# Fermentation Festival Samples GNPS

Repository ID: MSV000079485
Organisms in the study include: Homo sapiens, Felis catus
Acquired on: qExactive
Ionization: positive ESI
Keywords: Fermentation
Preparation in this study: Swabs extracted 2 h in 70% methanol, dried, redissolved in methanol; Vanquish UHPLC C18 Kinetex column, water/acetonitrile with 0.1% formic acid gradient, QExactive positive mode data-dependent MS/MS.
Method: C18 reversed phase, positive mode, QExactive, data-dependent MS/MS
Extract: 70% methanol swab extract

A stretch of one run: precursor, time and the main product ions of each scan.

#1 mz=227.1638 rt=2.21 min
strong [>10%]:
109.1014	121.0285	123.0805	125.0961	127.1117	133.1011	151.1116	165.0544	191.1428	209.1535

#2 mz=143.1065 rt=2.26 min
strong [>10%]:
101.0964	107.0858	120.0236	125.0961	143.1062
weak [<10%]:
102.0136

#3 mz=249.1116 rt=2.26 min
strong [>10%]:
131.0854	159.0803	161.0959	187.0751	189.0908	204.0779	231.1012	249.1117
weak [<10%]:
129.0698	171.0803

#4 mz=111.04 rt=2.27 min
strong [>10%]:
105.6921

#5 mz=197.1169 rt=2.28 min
strong [>10%]:
109.0650	109.1015	133.1010	137.0596	137.0958	151.1115	155.0700	161.0957	179.1063	197.1170

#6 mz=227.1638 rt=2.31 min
strong [>10%]:
109.1014	123.0805	125.0961	127.1117	133.1011	149.1324	151.1115	173.1322	191.1428	209.1534

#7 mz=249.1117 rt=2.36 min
strong [>10%]:
131.0855	159.0803	187.0751	189.0907	204.0779	231.1012	249.1118
weak [<10%]:
129.0699	161.0959	171.0801

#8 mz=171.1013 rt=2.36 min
strong [>10%]:
107.0858	125.0961	135.0804
weak [<10%]:
101.0964	111.0805	117.0698	153.0913	153.1269	171.0998

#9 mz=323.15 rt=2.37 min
strong [>10%]:
305.1357	323.1464
weak [<10%]:
109.0655	123.0421	165.0905	305.1697

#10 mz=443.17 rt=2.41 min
strong [>10%]:
149.0596	233.0781	273.0235	291.0338
weak [<10%]:
247.0084

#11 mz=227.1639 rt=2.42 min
strong [>10%]:
109.1014	123.0805	125.0961	127.1117	133.1011	149.1323	151.1116	173.1322	191.1427	209.1535

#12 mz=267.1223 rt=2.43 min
strong [>10%]:
159.0802	187.0751	249.1117
weak [<10%]:
131.0855	161.0959	189.0908	204.0778	219.1014	221.1168	231.1011

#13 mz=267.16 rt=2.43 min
strong [>10%]:
159.0802	187.0751	249.1117	267.1563
weak [<10%]:
131.0855	161.0959	189.0908	204.0779	219.1013	231.1013

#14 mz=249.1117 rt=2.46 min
strong [>10%]:
159.0802	187.0751	189.0906	204.0773	249.1117
weak [<10%]:
131.0855	157.0647	161.0957	171.0798	231.1014

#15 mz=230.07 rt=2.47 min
strong [>10%]:
105.0338	149.0597	163.0276	197.0119	207.0537	215.0222
weak [<10%]:
145.0169	179.0013	181.0376

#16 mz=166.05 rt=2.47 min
strong [>10%]:
100.9914	105.0338	119.0017	142.9664	142.9789	145.0171	163.0275
weak [<10%]:
116.9663	139.9816	161.0119

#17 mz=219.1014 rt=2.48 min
strong [>10%]:
105.0337	131.0854	141.0696	157.0645	159.0802	163.0274	174.0673	189.0907	201.0907	219.1013

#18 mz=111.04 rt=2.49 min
strong [>10%]:
111.0442	111.0806

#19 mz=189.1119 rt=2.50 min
strong [>10%]:
107.0858	125.0961	171.1017	189.1118
weak [<10%]:
135.0805	137.9868	143.1065	153.0907	165.9815

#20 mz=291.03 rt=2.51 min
strong [>10%]:
105.0337	220.9921	247.0077	261.0236	273.0231	291.0339
weak [<10%]:
116.9664	149.0592

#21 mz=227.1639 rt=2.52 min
strong [>10%]:
109.1014	123.0805	125.0961	127.1117	133.1012	149.1324	151.1115	173.1322	191.1428	209.1533

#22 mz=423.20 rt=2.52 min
strong [>10%]:
163.0749	167.0701	193.0858
weak [<10%]:
107.0492	131.0493	149.0595	161.0597	181.0860	405.1881

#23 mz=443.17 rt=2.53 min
strong [>10%]:
149.0596	233.0780	273.0231	291.0338
weak [<10%]:
105.0337	247.0076

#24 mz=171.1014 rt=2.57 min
strong [>10%]:
107.0858	111.0807	125.0961	135.0803
weak [<10%]:
101.0965	117.0700	153.0911	171.1002

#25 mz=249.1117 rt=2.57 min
strong [>10%]:
131.0855	159.0802	187.0751	189.0908	204.0779	231.1011	249.1116
weak [<10%]:
129.0699	161.0959	171.0802

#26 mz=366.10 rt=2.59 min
strong [>10%]:
105.0338	181.0493	197.0118	267.0536
weak [<10%]:
163.0275	179.0013	215.0225	219.0167	281.0689	285.0645

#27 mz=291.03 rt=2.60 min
strong [>10%]:
105.0337	220.9921	247.0076	261.0233	273.0231	291.0338
weak [<10%]:
116.9665

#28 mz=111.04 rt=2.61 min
strong [>10%]:
111.0444	111.0807
weak [<10%]:
111.1078

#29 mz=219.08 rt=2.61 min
strong [>10%]:
105.0338	149.0596	159.0801	163.0275	174.0674	189.0907	201.0908
weak [<10%]:
131.0855	143.0357	181.0382

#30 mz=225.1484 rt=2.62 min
strong [>10%]:
137.0960	149.0959	189.1271	207.1377	225.1464
weak [<10%]:
107.0858	119.0856	127.0754	147.1164	165.1272
